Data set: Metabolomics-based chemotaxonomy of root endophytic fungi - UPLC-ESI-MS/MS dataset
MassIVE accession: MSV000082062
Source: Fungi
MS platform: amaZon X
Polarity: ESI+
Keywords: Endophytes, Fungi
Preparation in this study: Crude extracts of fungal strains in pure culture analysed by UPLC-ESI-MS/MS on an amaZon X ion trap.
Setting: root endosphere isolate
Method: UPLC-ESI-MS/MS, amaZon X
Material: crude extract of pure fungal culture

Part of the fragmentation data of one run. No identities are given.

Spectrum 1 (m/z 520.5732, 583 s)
504.2487 3
503.3057 26
502.3025 100
184.0858 28

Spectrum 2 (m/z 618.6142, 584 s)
603.2670 8
602.2052 22
601.2188 100
600.4131 12
599.3469 7
583.2860 6
573.1218 10
529.1664 16
517.1250 11
515.1309 8
499.3737 16
484.2900 13
483.2451 67
401.1874 10
335.2211 6
334.1261 6
300.9130 6
201.1116 7

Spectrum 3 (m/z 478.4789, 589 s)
468.2859 11
463.2161 7
462.3571 5
461.2261 43
460.2257 100
459.7795 5
459.3099 15
443.3300 10
442.1555 5
437.1024 18
363.1850 5
343.0873 5
338.2829 11
337.2823 66
330.8005 5
323.2419 6
322.3442 6
263.1989 9

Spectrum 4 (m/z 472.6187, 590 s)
462.7466 4
462.1743 3
456.3971 2
456.2500 5
455.2958 36
454.3361 100
453.7049 2
453.2982 13
439.3568 3
437.2886 5
436.3101 3
435.1674 3
431.2400 3
430.3235 3
427.2760 4
313.0945 2
237.0965 2
236.1640 5

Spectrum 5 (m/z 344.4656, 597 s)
333.0846 4
327.1069 25
326.0654 4
325.2274 4
300.3028 87
295.1318 5
282.3043 11
281.2407 4
268.2718 13
255.1267 7
244.9137 7
244.1782 5
243.0329 4
240.2326 5
229.0216 4
163.0974 26
120.1070 100
102.1212 59

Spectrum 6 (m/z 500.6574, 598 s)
484.3978 13
483.3727 55
482.3949 100
481.8764 3
481.3787 4
466.2935 3
355.4069 2
313.2003 3
272.1510 2
262.2548 3
245.1450 2
244.1647 12
227.0549 2
171.1638 7

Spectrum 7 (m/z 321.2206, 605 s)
304.1490 12
303.2003 58
302.1443 6
293.9627 7
283.1252 7
279.2036 10
275.2465 9
266.1046 9
265.1478 100
261.1635 14
253.1677 9
233.1956 9
223.1977 7
187.1645 10
180.1237 6
179.1566 54
139.1287 5
137.0636 5

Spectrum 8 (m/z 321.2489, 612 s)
304.2056 14
303.1913 52
301.2535 38
298.7440 17
293.8186 26
280.1881 14
275.1658 29
265.1332 61
261.1442 14
259.1500 14
251.1980 16
215.1357 18
185.1324 14
181.0744 14
179.1403 100
167.1386 22
151.0668 14
125.1373 19

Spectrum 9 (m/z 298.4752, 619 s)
285.1096 17
282.3300 22
282.1170 63
281.0939 24
279.1908 100
263.2086 18
261.1156 18
245.2060 42
211.1784 21
198.2406 31
185.8966 26
183.0845 23
158.8966 17
158.1784 52
155.1155 16
150.1157 40
145.0219 16
133.0531 35

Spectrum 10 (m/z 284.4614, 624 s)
267.0609 100
265.9902 18
255.2716 17
254.2404 26
248.3064 54
247.1653 73
241.8497 62
241.1154 21
239.0217 31
227.2122 31
227.0599 49
223.1681 60
215.0214 19
212.1468 32
191.2404 29
186.9692 63
157.1116 24
112.9882 23

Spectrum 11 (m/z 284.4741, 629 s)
266.2371 27
265.2320 91
262.2407 9
255.2231 9
248.1217 15
247.2504 100
227.1256 7
199.0795 8
195.2407 9
191.1692 9
170.1454 13
165.1674 9
163.0782 14
139.1032 14
128.1311 18
125.0769 10
123.1517 11
122.1186 10

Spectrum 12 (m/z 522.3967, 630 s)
512.1554 4
506.2280 5
505.2955 28
504.3287 100
503.3395 8
485.1429 3
479.3463 4
477.2026 5
476.2106 4
473.0661 3
454.8685 3
434.2513 4
406.2750 5
357.1984 4
314.1339 3
184.0410 30
178.0186 4
177.0004 4

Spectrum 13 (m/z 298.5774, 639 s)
281.2473 47
280.2497 25
279.1837 100
274.7386 5
271.2078 7
261.3075 17
261.0021 17
253.0204 8
243.2411 14
239.1468 20
219.2403 12
215.0200 5
202.0831 6
185.9274 14
146.9389 5
131.0837 9
127.0281 16
107.1150 7

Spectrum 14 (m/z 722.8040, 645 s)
706.3281 27
705.3246 100
704.6011 3
617.2542 6
579.2448 5
573.2091 3
469.2864 3
343.1406 4
335.2001 9
334.4050 3
318.2162 3
309.0267 3
299.1635 4
291.2322 16
289.1909 3
279.0538 3
265.0346 4
247.2123 3

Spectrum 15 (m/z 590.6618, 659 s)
575.0255 3
574.2792 23
573.2878 100
572.3523 9
571.1195 3
554.9626 2
485.2300 3
448.2447 7
447.1513 8
360.1323 4
335.1724 3
317.1423 3
292.2048 2
291.1804 12
255.0854 3
247.2740 2
177.1360 2
174.9839 2

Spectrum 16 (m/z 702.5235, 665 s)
686.3866 24
685.4014 100
684.7517 4
683.5251 11
682.4700 13
641.3340 5
597.3660 3
597.0812 3
504.2829 3
503.2248 18
415.2321 3
371.1437 3
353.1967 9
315.1410 11
309.1294 4
270.9947 5
265.0901 9
221.1453 6

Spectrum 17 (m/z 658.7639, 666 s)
642.3212 18
641.3516 100
640.3758 9
639.5284 4
597.3238 3
553.4176 4
460.2090 4
459.2190 16
415.2146 2
371.1957 2
361.2721 3
353.1738 3
327.1331 2
315.2721 6
309.0832 2
283.1868 2
271.1618 3
221.1181 3

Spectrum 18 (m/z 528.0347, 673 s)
512.2581 3
511.2799 32
510.3289 100
509.3638 69
500.4724 3
327.2172 10
273.0848 3
272.1755 3
255.1236 4
171.1306 3

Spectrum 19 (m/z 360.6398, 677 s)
342.4173 5
341.4163 12
269.2724 13
268.3024 100

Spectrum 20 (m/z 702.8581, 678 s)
686.3827 22
685.4351 100
683.5725 3
682.6523 2
651.8658 3
641.3066 5
597.3939 5
509.3254 3
504.3065 5
503.2155 21
415.1749 3
353.1550 5
315.2609 6
309.1440 6
283.2469 3
271.2229 6
223.1222 3
221.1439 4

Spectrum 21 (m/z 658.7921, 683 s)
642.3719 19
641.3733 100
640.6830 3
640.3535 2
639.3666 3
597.3158 6
553.3398 4
465.3808 3
459.2145 23
397.1455 3
315.0350 5
267.1306 2
265.0866 4
221.1408 6

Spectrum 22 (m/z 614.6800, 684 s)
598.2747 24
597.3300 100
596.5802 2
553.3771 7
501.2891 2
500.3934 3
465.2872 2
416.2290 7
415.2488 22
371.2095 2
315.2522 8
309.0859 3
283.1563 3
272.1537 2
271.1106 5
265.0828 4
221.1344 5
177.0967 4

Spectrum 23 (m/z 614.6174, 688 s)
598.3483 20
597.3419 100
553.3046 4
509.2866 4
501.4071 6
500.3863 4
483.4422 3
416.2194 6
415.2249 30
371.1531 2
353.1626 2
315.0919 5
309.1271 4
283.0109 2
265.1419 2
221.1164 4
177.0284 4

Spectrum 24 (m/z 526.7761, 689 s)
516.2623 4
511.2171 3
510.3151 28
509.3450 100
508.3592 2
327.1711 15
316.1265 2
315.1964 4
221.1193 4
177.0701 2

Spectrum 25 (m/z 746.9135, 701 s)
730.4244 19
729.4345 100
685.3282 5
641.3625 5
547.2924 18
529.2096 3
509.3599 6
503.2418 3
421.2625 3
353.0342 4
327.1558 3
315.1411 6
314.7485 4
309.1371 3
271.1948 6
270.9521 6
265.1270 6
221.0724 3

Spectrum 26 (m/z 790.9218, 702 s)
774.4899 37
774.1051 8
773.6158 10
773.4247 100
773.0286 5
772.3021 13
685.4578 5
592.2278 5
591.3037 7
547.2942 5
353.1619 4
315.0140 5
311.0547 5
309.0665 7
271.1544 7
270.2207 7
265.0813 5
221.1332 5

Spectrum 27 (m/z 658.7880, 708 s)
642.3824 17
641.4100 100
640.6376 3
597.3790 7
596.8468 2
553.3691 5
459.2060 19
377.3563 3
354.2305 2
315.3807 4
315.0228 6
309.0791 3
271.0614 4
267.1303 3

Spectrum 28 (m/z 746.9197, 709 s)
731.2703 6
730.4468 28
729.3756 100
729.1104 24
685.3575 15
641.3477 12
553.4003 6
547.2921 24
547.0618 14
529.7095 9
503.2538 8
485.2621 9
397.1047 10
353.1468 10
312.1467 7
309.0816 23
265.0847 6
221.0348 6

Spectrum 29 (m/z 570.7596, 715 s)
555.3153 3
554.3581 25
553.3359 100
509.1977 2
465.4159 3
372.2186 5
371.2294 18
315.0627 5
271.1826 4
177.0757 5

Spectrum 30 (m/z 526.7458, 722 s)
511.3218 3
510.3344 27
509.3425 100
508.6055 2
328.1661 4
327.1707 14
315.2497 3
314.9474 3

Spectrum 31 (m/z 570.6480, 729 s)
555.3993 3
554.3080 31
553.3292 100
552.1671 4
551.4084 3
505.7843 3
466.0675 2
372.1783 5
371.2132 36
353.1092 3
321.2063 8
315.2559 7
309.0953 2
283.1311 2
271.1362 9
265.0071 3
221.0800 6
177.1875 4

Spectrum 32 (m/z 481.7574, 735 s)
465.2850 14
357.2952 2
356.1877 24
355.2051 100
283.1860 3

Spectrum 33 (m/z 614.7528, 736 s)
599.3142 8
598.2712 30
597.3594 100
596.4299 23
580.1576 6
579.2393 17
553.3894 6
463.1408 7
462.0932 9
416.2084 7
415.2182 41
371.0907 5
330.1476 6
329.1429 34
315.0988 6
309.1435 5
271.2497 5
177.0884 7

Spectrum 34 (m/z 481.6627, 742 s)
466.3751 4
465.3168 24
423.2767 9
356.2235 20
355.2091 100
283.1124 5
271.1866 2

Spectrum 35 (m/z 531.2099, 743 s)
522.1163 15
521.3000 26
520.8511 64
513.3246 21
511.3800 26
496.2820 19
495.3813 26
485.2039 22
471.0602 13
412.1219 21
411.2148 100
397.1508 32
307.0646 80
279.0646 14
243.0804 27
237.1548 14
235.1152 95
220.0789 13

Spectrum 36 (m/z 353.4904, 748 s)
336.3969 17
335.1002 21
334.1058 100
333.8032 19
311.0840 11
309.0529 7
306.1158 8
304.3655 21
293.1156 7
292.0845 12
289.1154 6
284.9907 14
278.0223 7
270.8074 6
269.1782 8
212.0531 11
187.9281 13
185.9592 16

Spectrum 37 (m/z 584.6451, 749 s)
569.3978 6
568.3620 19
567.3726 100
566.2949 3
479.3723 2
372.1339 4
371.2151 17
329.1735 4
328.8962 4
285.1734 8
221.0722 3

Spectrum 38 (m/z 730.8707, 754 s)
714.4277 20
713.4354 100
687.9336 4
670.4720 3
669.2231 3
625.3712 3
504.2555 2
503.2222 21
459.2264 3
415.1355 3
353.0521 5
343.2113 4
343.0255 8
309.1364 6
299.0585 3
284.1136 2
265.1200 4
221.0522 2

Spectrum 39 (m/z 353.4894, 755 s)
336.1342 9
335.2650 51
334.1015 100
332.3054 10
324.1159 7
319.1663 9
310.3630 13
306.0220 7
299.2406 22
296.2892 8
282.2093 9
281.2405 17
275.0216 8
265.0843 12
233.1769 8
217.1465 8
207.1467 10
171.9293 14

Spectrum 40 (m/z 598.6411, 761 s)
582.3287 19
581.3456 100
580.6785 3
537.3591 3
493.2934 4
372.2268 3
371.2118 21
342.8866 2
299.1811 3
283.1615 3
265.1306 2
221.0683 2
177.0968 2

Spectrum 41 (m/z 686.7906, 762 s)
670.4327 21
669.3782 100
626.4705 3
625.3911 3
581.3177 5
493.3580 3
460.2163 4
459.2168 24
371.1150 4
353.1550 7
327.1432 3
309.1189 7
283.1225 4
265.0978 5
223.1932 3
221.0577 7
211.2611 3
210.9085 3

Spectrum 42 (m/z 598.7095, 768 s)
582.3451 15
581.3610 100
372.1989 5
371.2101 20
353.0797 2
343.1834 4
327.2533 2
309.0437 4
299.1473 4
265.1223 2
221.1793 2

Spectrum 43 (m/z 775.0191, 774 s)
758.4113 33
757.4534 100
756.6848 3
713.5383 8
669.4788 6
625.4249 4
547.2440 21
503.0459 3
493.2909 3
397.2225 8
353.0975 5
343.3886 3
343.0654 7
309.1259 11
299.1791 13
267.1676 3
265.1322 6
221.1561 3

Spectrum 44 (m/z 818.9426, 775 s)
802.4614 34
801.5058 100
800.8763 9
757.4507 11
713.4556 4
592.2999 5
591.2495 28
547.0651 3
503.1985 5
485.2731 3
397.1679 6
353.0829 6
343.1399 5
309.0999 9
299.2302 4
283.2343 5
264.9910 5
264.0706 3

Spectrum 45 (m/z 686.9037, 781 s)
671.4142 3
670.3306 22
669.3754 100
668.6618 3
625.3141 2
581.3220 5
459.2217 27
441.2057 3
415.2313 2
371.1453 4
353.2009 3
343.2361 6
342.9828 3
327.1899 3
309.1584 7
299.2564 7
265.1420 4
220.9865 3

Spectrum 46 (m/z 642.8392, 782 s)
627.4772 2
626.4082 17
625.3814 100
581.3668 6
538.4094 2
537.2881 3
416.2250 5
415.1982 18
343.2353 8
327.1563 2
309.1685 4
299.2682 7
265.0919 4
221.0245 3

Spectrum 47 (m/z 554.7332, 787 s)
539.3511 5
538.3143 29
537.3514 100
343.2422 5
327.1990 14
299.2346 2
221.1231 2
177.0701 2

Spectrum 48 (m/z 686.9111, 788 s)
671.3067 6
670.4753 12
670.2388 12
669.4339 100
668.6303 3
668.2515 3
667.4244 4
650.3744 3
649.2745 6
625.4693 3
603.7729 4
581.3763 6
459.2513 21
353.1085 3
343.2894 8
309.1874 3
298.9841 3
221.0194 4

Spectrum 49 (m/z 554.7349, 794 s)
539.3706 4
538.3478 29
537.3712 100
343.2015 4
328.1420 3
327.1832 14
299.2004 2
299.0018 2
177.1154 2

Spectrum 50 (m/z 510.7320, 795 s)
495.3615 3
494.3137 24
493.3615 100
283.1551 10

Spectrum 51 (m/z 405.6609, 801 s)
394.8033 3
387.3181 2
384.2405 3
369.2174 2
361.3287 11
337.3665 4
321.2115 2
299.1669 7
298.7076 2
196.1191 2
195.0815 100
177.0930 22
151.1707 5
134.0529 2
133.0828 26

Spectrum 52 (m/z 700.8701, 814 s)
684.4213 30
684.0875 8
683.4439 100
682.6813 8
640.4346 4
639.4745 4
595.4060 9
459.2217 15
358.2211 3
357.2388 5
356.9554 3
353.1916 5
313.2658 8
312.7130 3
309.0433 3
265.1415 3
224.9340 3
221.0419 4

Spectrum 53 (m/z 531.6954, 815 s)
515.2426 15
514.3688 7
497.3334 8
484.3343 5
435.4578 7
411.2679 10
375.2178 5
359.2670 27
339.3129 5
338.2285 12
337.2133 22
321.3736 5
287.1466 7
252.1063 8
251.0845 70
196.0376 8
195.0973 100
188.0533 6

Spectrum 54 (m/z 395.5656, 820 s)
378.2955 19
377.3063 100
335.2984 9
325.2227 19
312.2117 21
311.2097 92
307.2202 25
294.2148 9
293.2127 31
283.2401 6
271.2163 14
270.2083 10
269.1963 34
253.1589 13
251.1875 29
241.1753 10
223.1653 8
185.1083 7

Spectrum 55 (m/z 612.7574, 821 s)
597.3748 3
597.0983 2
596.3884 17
595.3763 100
594.2410 2
551.3917 3
507.3396 4
415.2573 4
371.1988 11
357.1205 5
356.8240 2
355.0214 2
313.1694 8
309.0817 2
307.2917 4
283.2433 17
255.2381 17
177.1219 5

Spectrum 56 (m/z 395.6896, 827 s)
379.2948 6
378.3020 23
377.8744 4
377.2648 100
337.2922 5
335.2564 5
325.2827 8
312.2413 6
311.1729 52
307.2366 12
294.1944 8
293.1870 17
283.2302 4
279.2214 5
271.1901 6
269.1804 17
253.1543 5
251.1234 18

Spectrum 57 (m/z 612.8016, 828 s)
597.3487 20
596.3959 19
595.3035 100
594.3516 19
567.2441 7
507.3975 6
415.2082 18
372.0252 11
371.1854 16
357.0527 21
356.0548 22
355.0264 19
283.2602 22
255.2589 15
226.9982 7
223.9874 6
223.0432 21
177.1002 7

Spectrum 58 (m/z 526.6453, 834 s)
509.3368 2
508.5486 6
301.2567 3
300.2533 17
282.2889 6
271.2689 19
270.2845 100

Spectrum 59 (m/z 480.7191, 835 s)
465.3312 51
464.3503 26
463.3523 100
462.2338 2
461.2555 4
454.5349 2
435.3402 3
434.4625 3
433.2385 2
407.2572 2
381.2880 3
355.2228 4
283.1505 34
271.0694 3
256.3094 4
239.1367 2
225.0465 2
177.0245 5

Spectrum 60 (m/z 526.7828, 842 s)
510.3156 6
509.3705 24
509.0613 5
508.5423 11
508.1766 3
393.2251 3
328.1749 5
327.1646 19
301.3296 2
300.2503 15
283.2578 3
282.2935 8
271.2895 16
270.2573 100

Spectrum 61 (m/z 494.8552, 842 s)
479.8391 5
479.1557 12
478.4021 6
478.2074 31
477.3750 100
476.9294 13
476.5573 5
476.0893 5
475.4721 8
435.3662 5
381.2722 5
354.2990 6
314.3350 5
285.2724 12
283.2444 10
271.3134 18
251.1932 6
242.2136 10

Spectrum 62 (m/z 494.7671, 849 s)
479.4713 7
479.2298 13
478.9854 4
478.4334 9
478.3108 22
477.9876 5
477.3386 100
476.4170 10
475.2348 5
453.3626 5
449.3213 9
439.1431 5
381.2343 17
335.1701 6
283.1561 17
271.3232 6
270.3317 46
239.1061 4

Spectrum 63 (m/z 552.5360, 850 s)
542.3256 4
537.2484 5
536.3307 24
535.3145 100
534.4556 16
533.3745 6
478.4145 5
477.3774 8
343.2396 10
311.2960 4
300.2808 3
299.1719 5
298.3282 11
297.2457 9
296.2958 28
285.2035 8
284.9402 5
283.2949 5

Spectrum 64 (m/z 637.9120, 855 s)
629.8830 9
629.3107 33
628.8385 100
608.2888 4
606.7702 3
584.8661 3
527.3614 3
526.5153 4
503.8993 3
503.2715 7
502.7630 20
494.8071 4
494.2060 5
377.7421 5
355.9128 5
309.1434 4
265.0565 3
221.1056 22

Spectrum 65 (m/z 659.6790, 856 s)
651.3745 32
650.8143 100
643.5498 12
641.4009 16
525.3493 13
524.8148 12
489.3549 17
459.2062 21
397.1943 12
385.1352 13
384.7626 8
375.3375 8
341.2973 28
331.1821 8
311.0706 8
309.1473 9
243.0598 11
221.1294 16

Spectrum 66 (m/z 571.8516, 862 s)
564.2584 2
563.8396 5
563.3259 39
562.8502 100
562.4021 7
553.3483 6
540.8842 3
437.2429 6
436.7365 12
429.2151 2
428.7556 6
428.2397 8
385.2430 5
371.1990 6
333.7177 3
221.0990 4
199.0880 3
177.0425 2

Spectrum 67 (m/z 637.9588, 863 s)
629.8143 7
629.2949 23
628.8112 61
621.2753 7
619.3171 8
526.5125 43
503.7699 5
503.3366 13
502.8590 6
494.2150 6
491.3606 9
465.1525 6
339.2696 10
312.2069 7
311.3238 100
284.2067 6
283.2747 66
243.1048 7

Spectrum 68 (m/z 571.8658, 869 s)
563.3030 50
562.8488 100
562.3837 7
562.0259 7
561.7102 7
555.2961 15
554.2657 26
553.3235 76
552.4512 7
540.8580 8
535.4129 12
436.8356 8
373.2834 7
372.1805 8
371.2196 54
341.2831 8
243.0923 7
221.0903 6

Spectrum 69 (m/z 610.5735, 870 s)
371.0354 3
357.0248 12
356.0107 20
355.0203 100
285.9481 3
284.9431 13
270.9750 2
269.9541 2
268.9578 14

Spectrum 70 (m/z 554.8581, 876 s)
536.5234 7
301.2312 4
300.2946 20
299.3141 21
298.3174 100
282.2990 9

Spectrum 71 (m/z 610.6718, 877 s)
593.2548 5
414.9509 2
371.0528 4
357.0063 18
356.0411 29
355.0403 100
285.9562 3
284.9688 10
271.0065 3
269.9533 5
268.9473 14

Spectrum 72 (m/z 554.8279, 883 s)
538.5811 3
538.2827 3
537.3559 13
536.5581 2
536.3282 24
371.1503 3
300.2588 14
299.3237 21
298.3194 100
282.2370 8

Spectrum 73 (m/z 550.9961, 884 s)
535.3773 100
534.9677 9
534.4366 2
385.2338 2
300.3298 5
299.3424 13
298.3425 68
296.2902 5
283.0918 3
265.0868 4
177.1073 3
171.0420 3

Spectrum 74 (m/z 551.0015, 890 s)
540.5612 2
535.3685 100
534.4000 3
533.3809 5
532.2250 2
531.2731 2
505.2756 2
491.3347 3
341.1912 5
300.3657 2
299.3333 13
298.3472 50
296.3136 3
283.1722 5
